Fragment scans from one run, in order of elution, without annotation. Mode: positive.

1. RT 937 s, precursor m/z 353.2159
80.9473 347
81.0685 422
90.9770 325
121.0254 263
123.0429 999
125.0430 340
165.0850 277
223.1199 294
255.0885 361
321.2052 507

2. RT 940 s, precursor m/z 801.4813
123.0440 105
242.9252 103
260.1604 113
348.7494 95
679.7332 80
693.6580 95
704.1639 75
746.9462 91
756.6437 120
801.4786 999

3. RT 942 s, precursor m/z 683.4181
392.8765 81
424.9553 53
532.0247 41
546.9453 44
553.0096 70
622.1304 48
651.8988 46
665.2673 149
666.6410 66
683.4177 999

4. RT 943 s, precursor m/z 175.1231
62.0417 716
62.0846 21
86.0160 309
119.0536 81
121.0878 134
145.1422 71
146.0835 999
146.8604 43
149.1144 373
175.1205 778

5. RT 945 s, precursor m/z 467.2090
80.9472 249
167.1075 133
215.0596 159
218.8758 135
269.1121 146
305.9085 142
327.1049 126
349.2000 156
434.2479 316
467.2061 999

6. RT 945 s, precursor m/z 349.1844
110.9743 307
165.0605 185
224.9264 188
227.8135 149
258.9142 152
262.9549 180
277.1389 202
315.1549 205
319.1831 200
349.1865 999

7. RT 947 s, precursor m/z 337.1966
108.0532 488
135.1128 586
160.9132 302
171.0786 379
240.1667 245
277.0989 334
279.2385 360
305.1683 415
307.1217 286
337.1945 999

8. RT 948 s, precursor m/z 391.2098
71.0463 194
83.0504 175
96.9557 223
123.0419 140
233.1138 187
357.1290 158
361.1963 168
373.1645 231
376.0618 145
391.2072 999

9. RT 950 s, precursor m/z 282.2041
80.9460 184
142.1568 84
170.9285 95
214.8594 113
239.2815 50
240.2300 78
240.8526 95
248.8762 161
250.1781 999
251.1802 257

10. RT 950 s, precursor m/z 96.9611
62.9600 999
81.8220 90

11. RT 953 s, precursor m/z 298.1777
60.0428 562
67.0530 772
67.9714 161
98.9836 489
99.0791 974
123.1137 682
186.1263 999
193.1196 697
257.1482 514
283.1747 245

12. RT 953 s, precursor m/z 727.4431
226.9506 67
242.9187 105
285.1560 102
397.1570 99
508.7476 103
544.9187 76
594.7652 61
602.3625 80
682.0274 83
727.4446 999

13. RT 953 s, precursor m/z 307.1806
112.9584 448
123.0413 592
141.0160 999
188.9435 691
194.9913 420
200.1153 414
225.0781 273
225.1282 346
269.1013 670
272.2552 709

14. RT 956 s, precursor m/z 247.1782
62.9810 632
90.9758 274
97.0652 999
120.1389 130
123.0788 461
142.9524 222
145.0444 114
180.9211 405
187.1373 627
217.1159 266

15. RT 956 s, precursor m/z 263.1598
68.0582 999
70.8875 67
71.0399 48
80.9476 495
82.9426 341
83.0792 172
122.0296 794
128.9506 758
176.9286 211
263.1623 445

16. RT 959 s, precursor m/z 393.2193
117.0709 141
139.0345 144
140.0354 132
197.0784 105
272.1639 123
276.1485 145
291.1097 170
319.0118 113
363.1541 121
393.2226 999

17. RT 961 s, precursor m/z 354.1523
60.0552 728
90.9758 483
111.0807 480
177.1112 805
185.0398 374
220.9320 605
246.1940 845
287.1235 636
307.1482 539
354.1531 999

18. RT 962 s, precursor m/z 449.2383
89.0604 598
90.9739 863
166.9796 550
172.1024 700
196.1053 620
250.1771 959
266.9263 999
319.1499 645
349.1748 549
356.1895 710

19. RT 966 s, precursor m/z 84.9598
61.9256 199
84.9594 999

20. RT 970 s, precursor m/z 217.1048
78.0440 732
80.9482 543
80.9999 318
82.9443 999
82.9714 94
120.0013 508
124.0090 283
156.9466 177
162.0242 377
217.1020 650

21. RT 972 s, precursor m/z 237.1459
84.9637 73
93.0992 81
116.1035 65
123.0779 436
152.0676 999
152.1027 103
166.1983 84
196.8352 150
223.1333 441
223.1763 70

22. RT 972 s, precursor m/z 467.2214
89.0588 176
123.0393 246
211.0566 214
225.0727 178
271.0811 999
309.1552 216
319.1528 314
321.1661 159
352.8614 201
356.8020 166

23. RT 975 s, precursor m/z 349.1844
110.0679 131
115.0389 103
205.1215 90
222.8896 113
244.1757 198
304.3001 98
305.1679 80
307.1145 120
317.1721 142
349.1840 999

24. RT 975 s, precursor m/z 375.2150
80.9473 801
90.9782 999
147.0822 542
171.1149 327
175.0685 636
231.9606 362
298.8452 680
320.1463 238
357.1949 228
375.2127 679

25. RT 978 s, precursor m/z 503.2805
209.0759 125
262.9218 137
273.2565 180
298.8400 157
369.1357 98
416.8811 163
435.2300 101
445.2591 115
463.2699 126
503.2838 999

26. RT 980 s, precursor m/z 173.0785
84.9585 607
86.9512 503
96.9617 899
97.9658 653
97.9904 704
98.0082 151
98.0256 41
101.9390 999
133.0730 297
146.0833 951

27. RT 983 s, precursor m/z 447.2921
80.9488 75
96.9213 99
144.0767 107
171.0648 46
270.8586 61
291.1103 69
360.8947 54
364.1169 65
395.1666 75
447.2915 999

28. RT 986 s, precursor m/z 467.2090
101.0614 174
107.9673 155
131.0695 159
156.1008 163
173.0781 163
194.0856 159
271.0801 378
297.1281 178
452.1755 155
467.2072 999

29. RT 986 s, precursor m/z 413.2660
80.9473 526
90.9755 319
113.0583 380
125.0218 416
171.0039 437
220.9321 415
265.1959 257
269.1511 248
271.0919 312
413.2706 999

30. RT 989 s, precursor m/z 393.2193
80.9478 745
83.0474 411
111.0399 383
137.0550 473
205.0791 445
209.1541 551
263.1585 360
288.2528 345
335.1530 323
393.2159 999

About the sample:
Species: Homo sapiens
Instrument: 6540 Q-TOF LC/MS
Preparation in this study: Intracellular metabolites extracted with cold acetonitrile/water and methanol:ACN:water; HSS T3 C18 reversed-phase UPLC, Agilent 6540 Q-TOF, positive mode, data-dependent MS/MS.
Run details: material: MAIT cells (CD161+ TCR Va7.2+), intracellular extract; time: 16 h; treatment: unstimulated control
Study: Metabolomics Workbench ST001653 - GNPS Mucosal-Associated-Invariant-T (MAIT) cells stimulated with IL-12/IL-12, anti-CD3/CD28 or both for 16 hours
